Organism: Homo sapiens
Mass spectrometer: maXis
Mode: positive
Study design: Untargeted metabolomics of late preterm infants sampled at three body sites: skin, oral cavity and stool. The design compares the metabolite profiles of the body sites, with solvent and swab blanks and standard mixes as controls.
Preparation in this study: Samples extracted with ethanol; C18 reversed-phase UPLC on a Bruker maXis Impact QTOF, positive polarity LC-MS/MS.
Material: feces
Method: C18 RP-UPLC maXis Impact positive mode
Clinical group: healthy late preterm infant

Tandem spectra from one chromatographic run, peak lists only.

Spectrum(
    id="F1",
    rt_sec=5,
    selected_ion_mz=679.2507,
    peaks=[(365.136, 100), (337.105, 55), (366.140, 16), (338.108, 9), (391.083, 3)]
)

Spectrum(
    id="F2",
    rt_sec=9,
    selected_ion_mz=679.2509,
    peaks=[(365.137, 100), (337.106, 51), (366.140, 25), (338.105, 10), (339.111, 2)]
)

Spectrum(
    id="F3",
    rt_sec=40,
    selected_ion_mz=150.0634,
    peaks=[(105.035, 100), (95.050, 34), (77.039, 20), (106.037, 13), (150.064, 3)]
)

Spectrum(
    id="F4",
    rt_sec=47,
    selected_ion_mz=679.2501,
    peaks=[(365.137, 100), (337.105, 55), (366.139, 25), (338.111, 13), (367.142, 3), (339.109, 3), (391.079, 3), (337.055, 2), (487.201, 2)]
)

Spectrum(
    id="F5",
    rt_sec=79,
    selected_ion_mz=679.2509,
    peaks=[(365.137, 100), (337.105, 66), (366.140, 22), (338.109, 9), (367.147, 5)]
)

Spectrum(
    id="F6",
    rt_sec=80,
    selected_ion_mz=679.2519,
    peaks=[(365.136, 100), (337.105, 55), (366.141, 23), (338.108, 9), (367.136, 3), (337.044, 2)]
)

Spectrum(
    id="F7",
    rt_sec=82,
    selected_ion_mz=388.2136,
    peaks=[(230.140, 100), (355.189, 38), (307.168, 30), (212.128, 21), (164.107, 20), (116.072, 12), (194.119, 10), (231.143, 10), (170.079, 9), (233.081, 8), (217.076, 7), (229.155, 6), (248.148, 6), (215.025, 6), (230.098, 5), (128.108, 5)]
)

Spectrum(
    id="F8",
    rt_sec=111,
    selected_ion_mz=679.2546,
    peaks=[(365.137, 100), (337.105, 61), (366.140, 25), (338.109, 12), (367.145, 3), (339.112, 2)]
)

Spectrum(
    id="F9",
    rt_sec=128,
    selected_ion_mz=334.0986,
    peaks=[(149.060, 100), (105.034, 22), (150.064, 10), (106.037, 3), (197.013, 2)]
)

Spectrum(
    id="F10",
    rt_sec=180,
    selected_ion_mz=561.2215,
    peaks=[(387.133, 100), (249.065, 88), (231.054, 43), (388.135, 14), (213.044, 11), (337.104, 9), (405.142, 6), (250.068, 6), (389.139, 4), (527.160, 3), (232.058, 3)]
)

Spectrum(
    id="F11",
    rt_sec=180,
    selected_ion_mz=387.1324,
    peaks=[(231.054, 100), (249.064, 95), (213.043, 36), (232.056, 11), (250.068, 8), (195.031, 7), (385.224, 4), (247.027, 3), (189.041, 3), (171.034, 3), (140.069, 3), (387.134, 3), (214.051, 3), (235.043, 2), (272.079, 2), (251.067, 2), (149.058, 2), (105.035, 2)]
)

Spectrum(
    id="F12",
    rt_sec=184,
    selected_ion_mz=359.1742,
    peaks=[(235.085, 100), (217.075, 90), (163.075, 29), (199.064, 28), (105.033, 26), (233.070, 9), (236.088, 7), (218.077, 7), (181.052, 6), (164.077, 4), (156.104, 4), (215.041, 3), (237.089, 3), (359.179, 2)]
)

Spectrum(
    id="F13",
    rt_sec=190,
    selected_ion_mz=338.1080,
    peaks=[(338.110, 100), (116.071, 71), (209.128, 54), (197.127, 51), (86.096, 50), (215.024, 29)]
)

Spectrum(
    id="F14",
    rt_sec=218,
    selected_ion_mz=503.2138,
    peaks=[(229.097, 100), (184.076, 45), (183.092, 18), (230.101, 16), (185.079, 7), (283.146, 7), (188.071, 6), (130.064, 6), (257.090, 5), (159.093, 5), (311.138, 3), (156.081, 3), (199.108, 3), (211.085, 3), (148.061, 3), (185.110, 3), (265.137, 2), (229.047, 2), (337.102, 2), (181.050, 2), (321.171, 2), (261.111, 2)]
)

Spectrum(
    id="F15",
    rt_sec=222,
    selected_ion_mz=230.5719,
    peaks=[(105.034, 100), (215.023, 99), (197.012, 69), (149.060, 45), (179.002, 38), (160.991, 20), (95.048, 13), (106.037, 10), (163.027, 8), (216.025, 8), (77.039, 8), (150.063, 6), (181.038, 6), (198.014, 4), (100.990, 4), (145.017, 4), (180.005, 3), (117.001, 3), (137.010, 3), (119.001, 3), (56.967, 2), (219.015, 2)]
)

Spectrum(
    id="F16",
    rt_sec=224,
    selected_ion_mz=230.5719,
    peaks=[(105.034, 100), (215.023, 83), (197.013, 50), (149.060, 37), (179.001, 34), (160.991, 17), (95.049, 12), (77.039, 9), (106.038, 9), (216.025, 8), (150.063, 7), (163.028, 6), (198.015, 4), (181.037, 4), (180.006, 3), (183.091, 3), (119.003, 3), (117.001, 3), (56.968, 2), (161.996, 2)]
)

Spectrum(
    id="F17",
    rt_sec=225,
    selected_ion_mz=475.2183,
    peaks=[(229.097, 100), (184.076, 49), (183.092, 20), (230.100, 17), (188.070, 12), (130.065, 12), (185.079, 6), (257.092, 5), (297.158, 4), (156.082, 4), (159.093, 4), (146.060, 3), (213.123, 3), (269.164, 3), (151.038, 3), (211.086, 3), (279.145, 3), (342.182, 2)]
)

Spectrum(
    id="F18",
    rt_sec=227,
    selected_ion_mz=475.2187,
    peaks=[(229.097, 100), (184.076, 50), (183.092, 20), (230.100, 16), (130.065, 12), (188.071, 9), (185.079, 8), (257.092, 6), (267.120, 5), (156.080, 4), (213.123, 4), (146.060, 4), (159.092, 3), (342.180, 3), (297.161, 2), (269.164, 2), (233.078, 2), (231.107, 2)]
)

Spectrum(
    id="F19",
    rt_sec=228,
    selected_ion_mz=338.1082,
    peaks=[(338.104, 100), (105.034, 77), (215.024, 72), (299.061, 71), (197.011, 70), (148.049, 59), (321.217, 57), (247.088, 45), (179.005, 39), (271.062, 39), (336.185, 36), (156.077, 35), (155.071, 34), (281.048, 33), (317.073, 29)]
)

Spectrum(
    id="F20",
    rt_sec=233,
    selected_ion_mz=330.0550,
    peaks=[(149.059, 100), (105.033, 32), (150.062, 8), (255.112, 6), (156.076, 5), (156.011, 5), (311.082, 3), (109.100, 3), (108.045, 2), (125.059, 2)]
)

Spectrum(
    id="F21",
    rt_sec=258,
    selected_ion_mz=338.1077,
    peaks=[(338.107, 100), (336.186, 76), (335.185, 35), (197.010, 31), (105.034, 23), (149.011, 21), (215.024, 16), (121.063, 15)]
)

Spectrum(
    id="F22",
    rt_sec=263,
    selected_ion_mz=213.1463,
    peaks=[(105.033, 100), (149.060, 50), (77.039, 10), (95.048, 10), (150.063, 7), (106.036, 7), (84.961, 5), (105.069, 5), (95.084, 5), (93.067, 5), (107.083, 4)]
)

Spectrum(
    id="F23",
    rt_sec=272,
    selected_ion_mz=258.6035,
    peaks=[(105.033, 100), (215.022, 69), (197.012, 42), (163.075, 35), (179.001, 24), (106.036, 11), (160.992, 11), (216.025, 7), (229.040, 5), (164.079, 5), (77.039, 4), (95.050, 4), (149.011, 4), (191.059, 3), (211.029, 3), (233.034, 3), (183.032, 2), (198.015, 2), (151.029, 2), (209.070, 2), (117.001, 2), (112.990, 2)]
)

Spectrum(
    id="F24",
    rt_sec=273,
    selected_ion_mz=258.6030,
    peaks=[(105.033, 100), (215.023, 40), (197.012, 35), (163.075, 33), (179.002, 19), (106.038, 13), (160.991, 9), (216.028, 6), (95.050, 6), (164.080, 5), (229.040, 4), (131.001, 3), (77.039, 3), (233.034, 3), (133.019, 3), (211.028, 2), (193.016, 2), (198.016, 2), (151.027, 2), (217.032, 2)]
)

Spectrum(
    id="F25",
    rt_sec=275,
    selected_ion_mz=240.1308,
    peaks=[(105.034, 100), (163.075, 25), (106.037, 12), (95.049, 7), (77.038, 3), (164.079, 3), (123.044, 2)]
)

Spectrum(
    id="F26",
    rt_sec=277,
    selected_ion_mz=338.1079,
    peaks=[(293.222, 100), (275.212, 72), (84.081, 35), (248.201, 31), (258.185, 17), (294.227, 16), (165.101, 14), (138.127, 13), (164.095, 12), (276.217, 11), (150.090, 11), (253.016, 11), (246.188, 10), (215.024, 10), (138.090, 10), (250.181, 9), (168.994, 8), (163.087, 8), (209.025, 7), (148.075, 7), (105.034, 7), (150.984, 7)]
)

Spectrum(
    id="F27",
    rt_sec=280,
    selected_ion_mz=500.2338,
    peaks=[(261.109, 100), (259.095, 14), (262.114, 13), (497.232, 4), (260.098, 4), (387.202, 3), (267.157, 2)]
)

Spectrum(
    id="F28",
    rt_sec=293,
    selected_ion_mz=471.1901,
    peaks=[(263.079, 100), (471.191, 90), (245.069, 84), (301.095, 73), (319.107, 42), (227.060, 33), (261.108, 28), (227.126, 17), (283.087, 14), (302.101, 13), (245.141, 12), (259.085, 11), (233.079, 10), (209.047, 9), (246.074, 9), (264.080, 8), (149.061, 7), (158.155, 7), (163.112, 7), (281.091, 6), (245.021, 6), (371.259, 5)]
)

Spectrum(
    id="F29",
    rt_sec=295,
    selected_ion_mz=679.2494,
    peaks=[(365.135, 100), (337.104, 52), (366.138, 26), (338.110, 10), (285.103, 9), (351.211, 7), (365.191, 4), (387.206, 4), (353.228, 3), (367.210, 3), (267.090, 2), (367.148, 2), (349.198, 2)]
)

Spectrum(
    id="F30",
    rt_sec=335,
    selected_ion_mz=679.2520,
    peaks=[(365.136, 100), (337.105, 58), (366.137, 25), (338.108, 13), (385.186, 5), (367.143, 4), (366.095, 2), (365.195, 2), (367.183, 2)]
)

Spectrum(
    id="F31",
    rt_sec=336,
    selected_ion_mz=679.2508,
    peaks=[(365.136, 100), (337.104, 53), (366.138, 27), (338.106, 14), (367.135, 4), (677.390, 4), (363.176, 3), (367.209, 3), (385.186, 2), (369.194, 2)]
)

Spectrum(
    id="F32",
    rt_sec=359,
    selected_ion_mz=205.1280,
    peaks=[(105.034, 100), (197.012, 87), (179.002, 41), (160.990, 28), (95.049, 21), (77.039, 17), (150.986, 16), (168.996, 11), (117.000, 9), (106.046, 5), (198.015, 5)]
)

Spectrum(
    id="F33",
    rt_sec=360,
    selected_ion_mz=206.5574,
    peaks=[(105.034, 100), (197.013, 78), (179.002, 48), (160.991, 20), (77.039, 16), (95.049, 12), (150.984, 11), (198.015, 8), (106.038, 8), (168.996, 6), (77.022, 5), (117.001, 5), (184.002, 5), (187.005, 5), (56.966, 4), (180.005, 3)]
)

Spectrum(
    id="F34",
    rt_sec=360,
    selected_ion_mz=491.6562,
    peaks=[(334.097, 100), (149.060, 61), (105.033, 37), (475.107, 29), (371.081, 13), (335.100, 12), (215.023, 10), (389.091, 9), (285.065, 8), (476.110, 8), (197.013, 6), (150.063, 6), (267.054, 6), (179.002, 3), (106.037, 3), (345.065, 3), (273.077, 3), (372.084, 2), (336.094, 2)]
)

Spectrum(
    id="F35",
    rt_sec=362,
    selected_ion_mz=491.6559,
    peaks=[(334.097, 100), (149.060, 66), (105.033, 43), (475.106, 28), (371.081, 14), (335.100, 12), (215.023, 11), (285.065, 9), (389.091, 9), (476.109, 8), (197.012, 7), (150.063, 7), (267.054, 7), (179.002, 4), (106.037, 4), (345.064, 3), (372.083, 3), (273.078, 3), (336.095, 2)]
)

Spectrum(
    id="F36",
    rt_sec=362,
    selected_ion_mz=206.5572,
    peaks=[(105.034, 100), (197.012, 88), (179.002, 41), (95.049, 22), (160.992, 19), (106.040, 10), (150.983, 9), (77.039, 8), (168.996, 7), (96.053, 3), (184.008, 3)]
)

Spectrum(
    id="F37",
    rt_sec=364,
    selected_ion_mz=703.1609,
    peaks=[(407.057, 100), (409.054, 31), (408.061, 19), (389.047, 18), (285.064, 6), (149.060, 6), (391.043, 5), (410.056, 5), (215.026, 5), (371.076, 4), (390.051, 4), (337.104, 3), (425.066, 3), (197.014, 3), (267.051, 3), (411.051, 3), (373.230, 2)]
)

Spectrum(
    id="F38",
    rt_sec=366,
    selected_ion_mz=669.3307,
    peaks=[(373.227, 100), (391.238, 28), (374.229, 18), (669.330, 15), (337.103, 10), (355.217, 9), (392.242, 7), (338.109, 6), (371.211, 3), (375.231, 3), (396.239, 2)]
)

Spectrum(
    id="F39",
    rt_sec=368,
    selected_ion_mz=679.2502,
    peaks=[(365.136, 100), (337.104, 51), (366.139, 23), (338.107, 11), (677.447, 4), (367.144, 3)]
)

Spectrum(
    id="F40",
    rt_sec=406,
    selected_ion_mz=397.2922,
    peaks=[(397.292, 100), (337.199, 11), (355.214, 10), (379.314, 8), (215.021, 7), (354.180, 7), (319.194, 6), (339.225, 5), (336.174, 5), (335.170, 5)]
)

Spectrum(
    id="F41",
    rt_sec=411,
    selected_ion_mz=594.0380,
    peaks=[(133.087, 100), (495.259, 69), (177.112, 67), (591.407, 54), (247.207, 49), (407.205, 48), (89.060, 46), (144.080, 42), (121.065, 37), (451.233, 35), (166.092, 35), (102.067, 26), (124.082, 25), (221.138, 25), (175.095, 24), (163.116, 23), (291.232, 21), (363.176, 20), (188.105, 20), (337.208, 19), (592.412, 18), (196.113, 18)]
)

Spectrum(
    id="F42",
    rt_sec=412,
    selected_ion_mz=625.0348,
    peaks=[(622.029, 100), (623.032, 19), (540.006, 10), (477.989, 4), (558.016, 3), (475.993, 2), (625.035, 2), (393.971, 2), (455.988, 2)]
)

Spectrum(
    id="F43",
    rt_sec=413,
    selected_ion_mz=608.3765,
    peaks=[(133.087, 100), (89.061, 64), (177.113, 58), (247.209, 50), (451.232, 49), (121.065, 47), (144.078, 46), (605.424, 41), (407.209, 37), (166.091, 33), (291.234, 31), (606.428, 29), (495.259, 27), (165.090, 22), (147.081, 21), (539.290, 19), (124.080, 19), (363.178, 18), (188.103, 18), (210.120, 17), (102.069, 15), (146.095, 14)]
)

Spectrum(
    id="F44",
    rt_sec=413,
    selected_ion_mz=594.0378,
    peaks=[(133.086, 100), (89.060, 70), (177.112, 65), (247.206, 50), (407.205, 42), (451.232, 41), (121.064, 37), (144.078, 35), (291.233, 31), (166.092, 31), (495.256, 28), (188.104, 27), (147.081, 25), (363.178, 24), (102.069, 24), (165.094, 21), (221.140, 20), (124.082, 19), (452.235, 18), (539.287, 16), (591.404, 15), (248.214, 14)]
)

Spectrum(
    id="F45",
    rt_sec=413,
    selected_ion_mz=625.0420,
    peaks=[(622.031, 100), (623.034, 19), (540.008, 10), (625.038, 4), (558.018, 4), (477.991, 3), (475.995, 2)]
)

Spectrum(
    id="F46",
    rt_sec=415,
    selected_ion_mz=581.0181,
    peaks=[(581.017, 100), (578.676, 35), (579.009, 31), (133.088, 19), (579.345, 19), (89.061, 18), (177.115, 14), (247.208, 13), (451.238, 11), (144.080, 11), (407.211, 10), (166.093, 10), (121.067, 7), (291.237, 6), (495.263, 6), (165.094, 4), (363.181, 4), (578.369, 4), (147.080, 4), (188.108, 4), (221.142, 4), (102.069, 4)]
)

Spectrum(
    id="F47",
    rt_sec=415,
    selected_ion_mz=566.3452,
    peaks=[(566.340, 100), (563.998, 33), (564.334, 30), (133.088, 22), (89.061, 16), (451.236, 15), (177.114, 13), (564.670, 13), (121.065, 12), (407.211, 10), (247.209, 10), (495.260, 8), (144.079, 7), (166.094, 7), (291.235, 6), (124.083, 5), (102.069, 4), (147.081, 4), (452.242, 4), (539.287, 4), (149.098, 3), (188.107, 3)]
)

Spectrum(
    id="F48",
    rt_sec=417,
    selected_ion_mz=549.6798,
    peaks=[(133.088, 100), (337.112, 84), (177.116, 79), (247.212, 73), (89.062, 73), (451.239, 71), (407.215, 60), (121.067, 48), (291.239, 35), (495.269, 34), (144.081, 27), (233.081, 26), (251.086, 26), (165.093, 25), (147.083, 24), (363.187, 21), (539.293, 20), (338.117, 20), (240.117, 19), (408.221, 19), (166.094, 19)]
)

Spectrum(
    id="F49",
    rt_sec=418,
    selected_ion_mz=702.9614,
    peaks=[(133.089, 100), (247.213, 80), (89.062, 64), (177.117, 62), (291.238, 60), (144.081, 36), (121.068, 32), (451.242, 31), (166.095, 28), (495.270, 21), (188.108, 21), (407.213, 20), (165.095, 19), (147.085, 18), (221.145, 16), (248.216, 15), (124.084, 15), (292.241, 14), (365.145, 14), (146.098, 13), (85.103, 13), (149.100, 13)]
)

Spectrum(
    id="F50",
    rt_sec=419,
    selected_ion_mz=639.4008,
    peaks=[(639.398, 100), (133.089, 8), (636.389, 7), (636.889, 7), (89.062, 6), (247.211, 6), (177.117, 4), (121.067, 3), (144.081, 3), (291.239, 3), (637.393, 2), (166.095, 2), (451.238, 2), (495.268, 2), (407.213, 2), (124.084, 2), (165.095, 2), (147.084, 2), (363.186, 1), (188.108, 1), (85.103, 1), (637.893, 1)]
)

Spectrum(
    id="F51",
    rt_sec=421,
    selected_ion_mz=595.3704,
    peaks=[(595.369, 100), (592.360, 7), (592.862, 6), (133.089, 6), (247.211, 5), (89.061, 4), (593.363, 4), (177.114, 3), (291.237, 3), (451.238, 3), (121.067, 2), (144.081, 2), (407.216, 2), (166.095, 2), (495.266, 2), (147.084, 1), (188.108, 1), (102.070, 1), (248.215, 1), (124.083, 1), (221.144, 1), (570.344, 1)]
)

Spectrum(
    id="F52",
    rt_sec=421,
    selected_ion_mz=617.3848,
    peaks=[(617.382, 100), (540.016, 26), (477.997, 12), (558.026, 10), (133.088, 7), (476.004, 7), (614.374, 7), (614.877, 6), (455.995, 5), (393.979, 5), (415.982, 5), (247.210, 4), (89.062, 4), (615.380, 4), (413.984, 4), (331.962, 3), (144.081, 3), (451.239, 3), (121.067, 3), (177.116, 3), (351.968, 2), (407.212, 2)]
)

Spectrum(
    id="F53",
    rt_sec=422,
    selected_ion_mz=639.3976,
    peaks=[(639.395, 100), (636.386, 9), (133.090, 7), (636.893, 6), (247.210, 4), (89.060, 4), (177.117, 4), (637.386, 3), (291.236, 3), (121.067, 3), (144.081, 2), (451.237, 2), (166.095, 2), (407.214, 2), (495.271, 2), (147.082, 1), (87.046, 1), (188.106, 1), (193.127, 1), (165.095, 1), (102.070, 1), (363.188, 1)]
)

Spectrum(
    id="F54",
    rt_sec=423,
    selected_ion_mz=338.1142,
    peaks=[(338.113, 100), (215.022, 25)]
)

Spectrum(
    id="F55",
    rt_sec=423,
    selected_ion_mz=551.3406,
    peaks=[(551.341, 100), (133.089, 8), (121.067, 8), (548.331, 8), (89.061, 8), (247.209, 7), (548.832, 6), (451.239, 4), (177.117, 4), (144.081, 4), (337.113, 4), (291.238, 4), (549.332, 3), (338.118, 2), (407.060, 2), (124.083, 2), (149.098, 2), (407.208, 2), (243.121, 2), (495.266, 1), (193.119, 1), (166.089, 1)]
)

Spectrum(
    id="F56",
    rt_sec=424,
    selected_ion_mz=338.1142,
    peaks=[(338.115, 100), (197.021, 19), (215.029, 17)]
)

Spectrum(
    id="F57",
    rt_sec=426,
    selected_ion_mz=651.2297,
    peaks=[(337.110, 100), (338.114, 22), (649.460, 13), (339.115, 3), (371.215, 3)]
)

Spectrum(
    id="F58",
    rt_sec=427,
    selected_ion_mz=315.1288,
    peaks=[(149.062, 100), (105.035, 30), (150.066, 11)]
)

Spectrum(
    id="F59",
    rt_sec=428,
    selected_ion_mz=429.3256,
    peaks=[(429.326, 100), (303.188, 13), (215.026, 5), (105.036, 3), (324.338, 3), (149.065, 3), (285.182, 3), (304.195, 2), (89.060, 2), (427.279, 2)]
)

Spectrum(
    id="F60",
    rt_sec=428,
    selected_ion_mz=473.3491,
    peaks=[(473.354, 100), (133.090, 6), (116.053, 6), (172.119, 6), (427.327, 4), (471.301, 3), (177.111, 3)]
)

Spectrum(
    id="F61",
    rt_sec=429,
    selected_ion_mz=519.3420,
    peaks=[(519.342, 100), (517.381, 51), (516.333, 13), (133.088, 7), (516.839, 7), (449.179, 5), (89.061, 5), (357.237, 3), (177.109, 3), (121.067, 3), (339.218, 2), (419.232, 2), (277.105, 2), (333.197, 2)]
)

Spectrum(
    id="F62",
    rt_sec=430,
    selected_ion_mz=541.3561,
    peaks=[(541.356, 100), (133.089, 9), (538.852, 7), (539.340, 6), (89.060, 5), (538.343, 5), (241.222, 4), (357.236, 4), (355.196, 3), (188.105, 3), (177.112, 3), (333.191, 2), (339.227, 2), (377.222, 2), (375.241, 2), (163.077, 2), (539.658, 2), (495.278, 2)]
)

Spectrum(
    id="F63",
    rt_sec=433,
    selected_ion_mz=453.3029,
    peaks=[(453.302, 100), (450.292, 28), (450.795, 22), (451.296, 10), (89.061, 7), (133.086, 6), (277.099, 6), (251.089, 6), (339.225, 6), (355.196, 5), (149.064, 5), (357.237, 5)]
)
